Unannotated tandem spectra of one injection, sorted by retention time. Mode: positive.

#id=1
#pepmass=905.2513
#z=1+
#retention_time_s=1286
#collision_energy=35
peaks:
- 449.0728[303]
- 453.0489[531]
- 550.6938[311]
- 721.3259[243]
- 729.0508[1000]
- 729.9374[438]
- 739.0140[658]
- 772.9423[355]
- 797.1230[266]
- 804.0598[268]
- 804.7689[386]
- 810.4562[260]
- 812.5818[657]
- 831.5806[245]
$$$$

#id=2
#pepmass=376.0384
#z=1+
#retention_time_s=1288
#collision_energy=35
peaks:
- 307.9538[1000]
$$$$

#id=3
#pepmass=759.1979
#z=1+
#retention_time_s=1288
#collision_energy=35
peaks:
- 281.0914[97]
- 303.1237[467]
- 345.2289[56]
- 464.9904[1000]
- 507.0481[60]
- 574.6884[70]
- 596.9395[333]
- 626.9766[711]
- 713.1282[57]
- 729.0449[56]
- 731.1312[57]
- 732.4818[57]
- 738.4288[95]
- 741.0914[143]
$$$$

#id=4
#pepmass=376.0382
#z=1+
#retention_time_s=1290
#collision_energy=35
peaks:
- 307.9741[1000]
$$$$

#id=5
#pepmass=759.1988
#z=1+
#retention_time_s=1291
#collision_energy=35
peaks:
- 281.0840[98]
- 303.1463[689]
- 345.0516[164]
- 435.2225[395]
- 447.1428[120]
- 465.1473[1000]
- 553.9268[82]
- 574.4893[117]
- 597.0522[198]
- 626.9754[727]
- 731.0238[115]
- 735.9872[118]
- 740.9158[280]
- 741.5201[87]
$$$$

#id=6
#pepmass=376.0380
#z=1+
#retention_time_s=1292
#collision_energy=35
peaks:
- 307.9700[1000]
$$$$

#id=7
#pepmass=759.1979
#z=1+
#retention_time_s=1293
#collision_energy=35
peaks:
- 303.1348[475]
- 391.2345[79]
- 434.9929[179]
- 447.1753[86]
- 465.0731[1000]
- 561.4572[75]
- 597.1555[240]
- 627.0035[624]
- 713.1154[87]
- 723.1271[107]
- 729.1468[96]
- 737.1786[77]
- 739.1611[74]
- 741.1718[181]
$$$$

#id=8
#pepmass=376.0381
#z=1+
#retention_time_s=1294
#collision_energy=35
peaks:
- 307.9551[1000]
$$$$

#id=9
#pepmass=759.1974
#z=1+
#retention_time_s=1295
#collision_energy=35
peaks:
- 294.3254[82]
- 303.1310[423]
- 325.2812[115]
- 465.1472[753]
- 554.2658[81]
- 596.4162[151]
- 597.2429[257]
- 627.0718[1000]
- 715.0674[183]
- 729.0339[268]
- 729.8204[155]
- 731.3403[79]
- 737.7744[82]
- 741.1905[246]
$$$$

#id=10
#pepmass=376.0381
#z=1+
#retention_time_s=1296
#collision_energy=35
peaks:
- 307.9684[1000]
$$$$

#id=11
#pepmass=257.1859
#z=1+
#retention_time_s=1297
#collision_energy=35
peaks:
- 211.1851[1000]
$$$$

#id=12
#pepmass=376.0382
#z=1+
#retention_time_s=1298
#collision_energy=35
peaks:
- 308.0143[1000]
$$$$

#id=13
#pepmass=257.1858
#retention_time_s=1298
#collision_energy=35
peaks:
- 211.1825[1000]
$$$$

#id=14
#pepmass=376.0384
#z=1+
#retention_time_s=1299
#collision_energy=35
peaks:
- 307.9935[1000]
$$$$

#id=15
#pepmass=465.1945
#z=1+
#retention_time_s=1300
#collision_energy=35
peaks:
- 177.1687[162]
- 195.1464[38]
- 203.1398[912]
- 275.0547[160]
- 289.1757[53]
- 303.0955[135]
- 343.2004[45]
- 361.1252[294]
- 375.1075[235]
- 379.1637[1000]
- 447.1497[333]
$$$$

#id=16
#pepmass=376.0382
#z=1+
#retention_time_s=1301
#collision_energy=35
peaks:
- 307.9603[1000]
$$$$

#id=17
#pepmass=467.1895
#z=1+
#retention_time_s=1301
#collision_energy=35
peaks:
- 203.0930[51]
- 287.2162[373]
- 305.2030[114]
- 347.1589[93]
- 437.2069[42]
- 449.2041[1000]
$$$$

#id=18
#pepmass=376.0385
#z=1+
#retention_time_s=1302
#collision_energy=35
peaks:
- 307.9716[1000]
$$$$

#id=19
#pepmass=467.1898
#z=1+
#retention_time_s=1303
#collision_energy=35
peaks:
- 203.1513[50]
- 287.1273[399]
- 305.2371[119]
- 347.1759[98]
- 437.2852[47]
- 449.2209[1000]
$$$$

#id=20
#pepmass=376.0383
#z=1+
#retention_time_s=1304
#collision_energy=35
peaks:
- 307.9952[1000]
$$$$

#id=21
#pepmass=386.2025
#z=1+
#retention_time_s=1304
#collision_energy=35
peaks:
- 114.9995[90]
- 133.0596[38]
- 163.0971[57]
- 206.9416[73]
- 225.1426[35]
- 236.9076[277]
- 240.8892[36]
- 258.0712[46]
- 258.9276[334]
- 294.2377[125]
- 295.0251[1000]
- 320.0784[61]
- 368.0746[142]
- 368.7355[480]
$$$$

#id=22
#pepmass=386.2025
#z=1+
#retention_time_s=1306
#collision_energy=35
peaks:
- 115.1031[80]
- 133.0466[49]
- 162.9542[55]
- 206.9499[84]
- 225.1742[130]
- 236.9572[296]
- 254.0393[36]
- 258.0854[47]
- 258.9266[367]
- 294.3596[208]
- 294.9731[1000]
- 320.1127[80]
- 367.8189[37]
- 368.6942[598]
$$$$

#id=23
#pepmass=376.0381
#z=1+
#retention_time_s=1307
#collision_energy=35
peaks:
- 307.9635[1000]
$$$$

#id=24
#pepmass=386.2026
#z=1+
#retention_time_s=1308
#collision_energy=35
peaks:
- 115.0014[92]
- 133.1016[43]
- 162.9667[56]
- 202.1532[43]
- 207.0778[45]
- 225.2239[153]
- 236.9630[243]
- 240.7724[35]
- 258.1855[67]
- 258.9348[317]
- 294.9199[1000]
- 320.3012[45]
- 368.6777[617]
- 377.0152[32]
$$$$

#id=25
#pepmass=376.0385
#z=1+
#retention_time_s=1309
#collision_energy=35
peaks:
- 307.9708[1000]
$$$$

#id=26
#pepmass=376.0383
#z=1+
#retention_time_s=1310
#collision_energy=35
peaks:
- 307.9694[1000]
$$$$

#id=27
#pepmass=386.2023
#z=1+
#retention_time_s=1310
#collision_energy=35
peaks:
- 115.0359[88]
- 162.9902[59]
- 206.9516[82]
- 224.1010[52]
- 225.0850[273]
- 236.8813[322]
- 257.9250[48]
- 258.9202[381]
- 294.3435[185]
- 295.0594[1000]
- 319.8934[57]
- 368.2185[95]
- 368.8330[561]
- 377.1694[47]
$$$$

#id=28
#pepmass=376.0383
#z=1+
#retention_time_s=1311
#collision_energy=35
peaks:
- 307.9600[1000]
$$$$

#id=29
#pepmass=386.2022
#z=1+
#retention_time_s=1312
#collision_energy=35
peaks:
- 115.1333[81]
- 144.9561[39]
- 163.0226[96]
- 206.7934[77]
- 225.1299[212]
- 237.0038[322]
- 241.0714[46]
- 254.1158[40]
- 258.7413[391]
- 295.0592[1000]
- 304.9872[78]
- 320.1266[44]
- 367.9840[114]
- 368.7551[653]
$$$$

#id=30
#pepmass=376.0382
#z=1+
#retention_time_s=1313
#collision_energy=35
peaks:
- 307.9576[1000]
$$$$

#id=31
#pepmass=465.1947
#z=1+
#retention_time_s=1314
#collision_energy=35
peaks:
- 177.0643[155]
- 195.0814[48]
- 203.0379[698]
- 275.1058[147]
- 289.0626[46]
- 291.0918[125]
- 303.1981[84]
- 343.0856[52]
- 361.1385[291]
- 375.1601[160]
- 379.1489[1000]
- 447.2825[403]
$$$$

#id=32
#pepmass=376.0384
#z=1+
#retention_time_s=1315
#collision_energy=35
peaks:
- 307.9669[1000]
$$$$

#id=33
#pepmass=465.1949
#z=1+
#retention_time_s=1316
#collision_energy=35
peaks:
- 177.0613[129]
- 195.0938[37]
- 203.0555[718]
- 275.1595[122]
- 289.1563[37]
- 291.1755[148]
- 303.1853[81]
- 343.1020[46]
- 361.1267[323]
- 375.1707[155]
- 379.1604[1000]
- 447.1978[342]
$$$$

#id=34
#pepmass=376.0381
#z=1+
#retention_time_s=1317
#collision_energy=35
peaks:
- 307.9656[1000]
$$$$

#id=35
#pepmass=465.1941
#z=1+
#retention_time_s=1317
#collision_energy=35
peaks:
- 177.1444[132]
- 203.1139[635]
- 275.1046[175]
- 289.0542[36]
- 291.1361[126]
- 303.1910[77]
- 343.2008[34]
- 361.2112[310]
- 375.1992[152]
- 379.1270[1000]
- 447.1931[400]
$$$$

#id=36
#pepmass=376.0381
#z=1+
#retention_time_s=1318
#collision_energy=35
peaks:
- 307.9683[1000]
$$$$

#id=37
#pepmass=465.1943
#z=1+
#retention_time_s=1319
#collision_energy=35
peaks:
- 177.0640[105]
- 203.0748[581]
- 275.0696[170]
- 291.1795[159]
- 303.1569[80]
- 343.2908[42]
- 359.2391[45]
- 361.2188[322]
- 375.1729[147]
- 379.1510[1000]
- 447.1785[431]
$$$$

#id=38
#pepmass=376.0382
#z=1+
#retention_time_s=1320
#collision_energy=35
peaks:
- 307.9832[1000]
$$$$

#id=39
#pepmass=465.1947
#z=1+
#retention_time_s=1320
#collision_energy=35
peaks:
- 177.0490[99]
- 195.0778[34]
- 203.0599[551]
- 275.0827[170]
- 291.1821[135]
- 303.2164[69]
- 343.1150[37]
- 359.2188[101]
- 361.2248[324]
- 375.1125[123]
- 379.1395[1000]
- 447.1880[397]
$$$$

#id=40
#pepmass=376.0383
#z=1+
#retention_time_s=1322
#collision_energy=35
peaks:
- 307.9764[1000]
$$$$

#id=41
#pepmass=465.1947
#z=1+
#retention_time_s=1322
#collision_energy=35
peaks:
- 177.1631[62]
- 203.0784[440]
- 275.1649[173]
- 291.1613[94]
- 303.1452[56]
- 343.1550[38]
- 347.1971[33]
- 359.2250[232]
- 361.1074[291]
- 375.1499[100]
- 379.1931[1000]
- 447.1782[359]
$$$$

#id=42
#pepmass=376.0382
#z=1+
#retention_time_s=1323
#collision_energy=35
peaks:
- 307.9510[1000]
$$$$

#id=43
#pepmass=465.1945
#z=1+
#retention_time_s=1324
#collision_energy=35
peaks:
- 177.1470[62]
- 203.0736[426]
- 275.0865[194]
- 291.1708[74]
- 303.1703[55]
- 343.1598[55]
- 359.1972[387]
- 361.1195[298]
- 375.1429[72]
- 379.1526[1000]
- 447.2074[331]
$$$$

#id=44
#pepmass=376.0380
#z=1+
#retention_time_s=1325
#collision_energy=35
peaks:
- 307.9683[1000]
$$$$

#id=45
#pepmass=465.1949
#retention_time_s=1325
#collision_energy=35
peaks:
- 177.1350[47]
- 203.0747[342]
- 275.1036[188]
- 291.1437[45]
- 303.2108[66]
- 343.1875[35]
- 347.2651[41]
- 359.2058[590]
- 361.2080[316]
- 375.1631[65]
- 379.1406[1000]
- 447.1961[309]
$$$$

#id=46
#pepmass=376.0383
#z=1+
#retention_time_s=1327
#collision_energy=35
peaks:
- 307.9717[1000]
$$$$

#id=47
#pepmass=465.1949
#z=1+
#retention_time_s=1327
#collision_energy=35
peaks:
- 177.1629[48]
- 203.1631[316]
- 275.1585[203]
- 291.1144[48]
- 303.2093[65]
- 343.1743[41]
- 347.1945[40]
- 359.2117[688]
- 361.0836[308]
- 375.1538[55]
- 379.1542[1000]
- 447.2170[279]
$$$$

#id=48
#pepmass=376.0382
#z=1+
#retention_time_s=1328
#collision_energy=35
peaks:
- 307.9268[1000]
$$$$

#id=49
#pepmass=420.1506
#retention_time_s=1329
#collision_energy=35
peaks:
- 209.0592[102]
- 227.0434[201]
- 282.1382[42]
- 367.1414[89]
- 385.0906[1000]
$$$$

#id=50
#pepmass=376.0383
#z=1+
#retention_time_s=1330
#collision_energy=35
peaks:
- 307.9734[1000]
$$$$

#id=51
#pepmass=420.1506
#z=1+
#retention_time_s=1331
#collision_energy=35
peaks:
- 209.1906[100]
- 227.0679[197]
- 367.1841[86]
- 385.0640[1000]
$$$$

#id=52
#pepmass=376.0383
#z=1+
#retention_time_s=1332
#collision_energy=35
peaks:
- 307.9804[1000]
$$$$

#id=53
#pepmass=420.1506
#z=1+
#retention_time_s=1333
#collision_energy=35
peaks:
- 209.0649[100]
- 227.0786[191]
- 367.1578[93]
- 385.1079[1000]
$$$$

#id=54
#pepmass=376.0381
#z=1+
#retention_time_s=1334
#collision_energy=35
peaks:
- 307.9912[1000]
$$$$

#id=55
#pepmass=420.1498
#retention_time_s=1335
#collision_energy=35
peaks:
- 209.1749[91]
- 227.0925[200]
- 367.1115[88]
- 385.0710[1000]
$$$$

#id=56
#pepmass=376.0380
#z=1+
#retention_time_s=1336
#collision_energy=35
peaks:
- 307.9489[1000]
$$$$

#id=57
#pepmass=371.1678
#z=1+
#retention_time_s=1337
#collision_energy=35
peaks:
- 185.1842[163]
- 197.1592[255]
- 203.1286[1000]
- 209.1148[240]
- 278.1687[194]
- 278.8257[59]
- 281.1283[177]
- 281.8525[57]
- 290.2650[54]
- 326.2029[55]
- 327.2863[127]
- 335.2403[68]
- 353.2238[785]
- 362.1104[712]
$$$$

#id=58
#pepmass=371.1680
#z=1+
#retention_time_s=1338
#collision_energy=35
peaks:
- 185.0794[177]
- 191.2081[93]
- 197.1294[298]
- 203.1280[888]
- 206.2178[120]
- 209.1740[212]
- 257.2475[100]
- 278.3453[204]
- 290.3416[228]
- 313.1951[91]
- 327.4036[86]
- 353.1208[1000]
- 361.9711[854]
- 362.7614[107]
$$$$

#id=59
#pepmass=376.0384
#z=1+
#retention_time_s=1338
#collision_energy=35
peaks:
- 307.9823[1000]
$$$$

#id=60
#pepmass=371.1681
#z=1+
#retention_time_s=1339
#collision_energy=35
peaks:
- 185.0111[134]
- 197.0288[158]
- 203.0665[969]
- 209.1341[91]
- 257.2383[59]
- 278.1660[125]
- 281.0417[122]
- 283.8909[126]
- 290.2066[190]
- 302.7226[66]
- 326.0109[105]
- 335.2733[83]
- 353.2282[1000]
- 362.1422[742]
$$$$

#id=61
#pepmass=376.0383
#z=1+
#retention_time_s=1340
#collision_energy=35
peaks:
- 307.9645[1000]
$$$$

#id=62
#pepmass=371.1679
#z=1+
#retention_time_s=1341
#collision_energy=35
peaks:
- 185.1238[66]
- 197.2072[95]
- 203.0741[491]
- 209.0264[87]
- 281.3069[60]
- 290.0753[48]
- 299.2013[41]
- 326.2550[53]
- 353.1762[1000]
- 362.0518[371]
$$$$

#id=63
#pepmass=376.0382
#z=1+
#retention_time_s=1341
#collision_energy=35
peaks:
- 307.9805[1000]
$$$$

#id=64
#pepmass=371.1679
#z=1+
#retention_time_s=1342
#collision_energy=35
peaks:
- 185.0589[40]
- 203.1098[245]
- 209.0582[71]
- 278.1227[67]
- 281.0586[62]
- 353.2811[1000]
- 362.2796[126]
$$$$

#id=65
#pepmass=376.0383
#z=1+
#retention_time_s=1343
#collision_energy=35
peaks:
- 307.9554[1000]
$$$$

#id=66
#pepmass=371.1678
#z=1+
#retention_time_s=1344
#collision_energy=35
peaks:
- 197.1651[36]
- 203.1697[128]
- 290.0618[30]
- 299.2106[42]
- 353.1924[1000]
- 354.2516[39]
- 362.2156[98]
$$$$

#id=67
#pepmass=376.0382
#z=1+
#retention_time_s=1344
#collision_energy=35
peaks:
- 307.9581[1000]
$$$$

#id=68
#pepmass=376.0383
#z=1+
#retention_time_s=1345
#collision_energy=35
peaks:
- 307.9780[1000]
$$$$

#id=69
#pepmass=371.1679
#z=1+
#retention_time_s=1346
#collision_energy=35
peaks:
- 203.1570[113]
- 281.0847[58]
- 290.2571[69]
- 299.1791[40]
- 353.2121[1000]
- 362.2559[126]
$$$$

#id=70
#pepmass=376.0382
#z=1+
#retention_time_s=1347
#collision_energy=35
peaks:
- 307.9442[1000]
$$$$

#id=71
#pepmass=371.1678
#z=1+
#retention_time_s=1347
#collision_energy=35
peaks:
- 203.1024[91]
- 209.1429[53]
- 299.2034[103]
- 313.1484[33]
- 353.1766[1000]
- 362.0782[87]
$$$$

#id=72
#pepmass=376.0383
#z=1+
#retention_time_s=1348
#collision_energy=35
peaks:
- 308.0058[1000]
$$$$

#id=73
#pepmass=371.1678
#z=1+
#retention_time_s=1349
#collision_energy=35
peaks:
- 203.1061[94]
- 209.1320[75]
- 281.1502[34]
- 290.0093[46]
- 299.1469[100]
- 313.2927[39]
- 353.1456[1000]
- 362.1421[97]
$$$$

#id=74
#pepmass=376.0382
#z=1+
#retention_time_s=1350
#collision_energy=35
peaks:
- 307.9548[1000]
$$$$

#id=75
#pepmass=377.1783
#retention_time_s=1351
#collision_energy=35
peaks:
- 215.1567[625]
- 307.9843[316]
- 308.9794[1000]
$$$$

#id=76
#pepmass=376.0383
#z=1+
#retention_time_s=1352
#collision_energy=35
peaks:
- 307.9711[1000]
$$$$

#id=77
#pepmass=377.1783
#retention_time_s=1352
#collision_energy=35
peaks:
- 215.1444[664]
- 307.9786[334]
- 309.0588[1000]
$$$$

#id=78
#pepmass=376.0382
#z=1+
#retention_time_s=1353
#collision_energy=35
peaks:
- 307.9818[1000]
$$$$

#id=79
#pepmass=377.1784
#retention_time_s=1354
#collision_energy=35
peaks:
- 215.1580[612]
- 307.9704[305]
- 308.9876[1000]
$$$$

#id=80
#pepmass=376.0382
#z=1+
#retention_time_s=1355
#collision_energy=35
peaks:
- 307.9641[1000]
$$$$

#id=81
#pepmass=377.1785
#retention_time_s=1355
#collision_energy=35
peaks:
- 215.1391[448]
- 307.9747[296]
- 308.9899[1000]
$$$$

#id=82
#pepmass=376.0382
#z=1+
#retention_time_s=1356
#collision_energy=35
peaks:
- 308.0020[1000]
$$$$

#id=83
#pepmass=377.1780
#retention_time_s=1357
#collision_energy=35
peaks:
- 215.2145[399]
- 307.9925[311]
- 308.9919[1000]
$$$$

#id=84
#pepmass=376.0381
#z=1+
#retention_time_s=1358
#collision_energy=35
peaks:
- 307.9794[1000]
$$$$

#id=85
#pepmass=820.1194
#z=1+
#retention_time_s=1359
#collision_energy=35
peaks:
- 313.0643[193]
- 331.0623[236]
- 465.0920[86]
- 483.1194[1000]
- 500.8557[215]
- 680.5858[48]
- 728.7010[43]
- 736.9390[45]
- 737.6968[57]
- 745.2442[109]
- 784.9114[77]
- 787.3965[114]
- 801.1000[46]
- 802.9261[699]
$$$$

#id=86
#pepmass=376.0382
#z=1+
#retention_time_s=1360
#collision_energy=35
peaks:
- 307.9870[1000]
$$$$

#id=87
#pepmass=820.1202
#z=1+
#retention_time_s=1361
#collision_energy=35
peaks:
- 313.1669[156]
- 330.9989[299]
- 465.0646[100]
- 483.1165[1000]
- 500.7836[194]
- 688.8438[57]
- 737.4662[71]
- 745.2361[157]
- 773.1942[60]
- 784.9606[91]
- 787.4214[82]
- 801.5340[76]
- 802.4078[76]
- 803.0109[559]
$$$$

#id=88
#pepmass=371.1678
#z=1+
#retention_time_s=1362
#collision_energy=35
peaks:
- 203.0679[1000]
- 353.2074[85]
$$$$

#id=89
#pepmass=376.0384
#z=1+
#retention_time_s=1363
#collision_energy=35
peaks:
- 307.9792[1000]
$$$$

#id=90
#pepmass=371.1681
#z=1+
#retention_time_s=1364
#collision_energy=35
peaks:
- 203.0777[1000]
- 353.1657[70]
$$$$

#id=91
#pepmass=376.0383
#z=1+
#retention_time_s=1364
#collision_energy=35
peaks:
- 307.9644[1000]
$$$$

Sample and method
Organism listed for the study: Eucalyptus camaldulensis
Instrument: LTQ-FT (Thermo Fisher Scientific)
Sample: isolate: KDRI2022_SE32_EC0001; tissue: leaf; organism: Eucalyptus camaldulensis
Title: Eucalyptus camaldulensis leaf metabolite analysis
